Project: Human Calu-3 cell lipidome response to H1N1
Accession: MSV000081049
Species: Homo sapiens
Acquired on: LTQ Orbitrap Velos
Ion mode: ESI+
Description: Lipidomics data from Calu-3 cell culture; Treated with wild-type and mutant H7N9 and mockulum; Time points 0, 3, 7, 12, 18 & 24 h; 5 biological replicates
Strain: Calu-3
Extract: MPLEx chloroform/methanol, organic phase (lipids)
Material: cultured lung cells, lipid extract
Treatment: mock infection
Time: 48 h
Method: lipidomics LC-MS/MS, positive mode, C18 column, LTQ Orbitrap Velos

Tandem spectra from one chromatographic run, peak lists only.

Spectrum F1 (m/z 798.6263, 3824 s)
763.272 (9); 739.619 (100); 738.650 (26); 675.773 (11); 636.668 (26)
618.780 (31); 617.548 (20); 616.714 (18); 265.263 (11); 184.089 (47)

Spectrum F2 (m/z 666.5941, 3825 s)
631.557 (13); 600.671 (2); 563.499 (3); 367.315 (26); 339.285 (28)
311.290 (100); 272.859 (3); 218.233 (2); 183.107 (2); 117.863 (2)

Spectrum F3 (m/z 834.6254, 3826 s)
474.363 (46); 376.388 (29); 361.269 (100); 203.176 (25); 184.071 (21)
129.053 (17); 121.100 (12); 119.084 (20); 95.084 (13); 91.053 (15)

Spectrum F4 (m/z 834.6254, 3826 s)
816.672 (16); 775.678 (2); 693.693 (1); 475.421 (1); 474.401 (100)
361.235 (14)

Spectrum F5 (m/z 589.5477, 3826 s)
589.548 (12); 149.131 (6); 135.115 (10); 125.131 (10); 123.115 (11)
121.100 (10); 111.115 (49); 109.100 (19); 97.100 (100); 95.084 (26)

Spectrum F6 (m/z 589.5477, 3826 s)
571.729 (15); 335.343 (9); 323.359 (16); 307.256 (100); 289.337 (41)
265.226 (10); 191.167 (11); 163.077 (12); 149.057 (8); 135.069 (18)

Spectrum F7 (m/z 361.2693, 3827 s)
361.269 (100); 203.176 (30); 133.099 (43); 129.053 (47); 121.100 (38)
119.084 (60); 105.069 (41); 95.084 (53); 93.069 (51); 91.053 (46)

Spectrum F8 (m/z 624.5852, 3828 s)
607.472 (4); 606.630 (100); 342.319 (28); 341.361 (19); 340.276 (23)
339.259 (22); 286.333 (6); 283.245 (4); 268.241 (6); 267.337 (5)

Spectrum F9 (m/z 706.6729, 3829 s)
580.360 (2); 454.218 (2); 453.212 (2); 185.074 (2); 184.071 (100)
124.998 (1)

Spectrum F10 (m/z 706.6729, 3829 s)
689.720 (15); 688.629 (12); 648.705 (13); 630.708 (8); 581.444 (7)
580.452 (57); 579.469 (11); 565.630 (15); 465.463 (6); 184.049 (100)

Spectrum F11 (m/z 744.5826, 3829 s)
726.713 (4); 725.750 (3); 685.565 (4); 684.539 (13); 683.472 (2)
603.557 (28); 504.361 (7); 480.414 (1); 406.419 (2); 184.003 (100)

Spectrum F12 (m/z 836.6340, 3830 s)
818.706 (9); 806.706 (6); 777.663 (100); 776.821 (6); 695.736 (6)
656.677 (10); 653.654 (11); 476.532 (15); 475.421 (28); 474.342 (12)
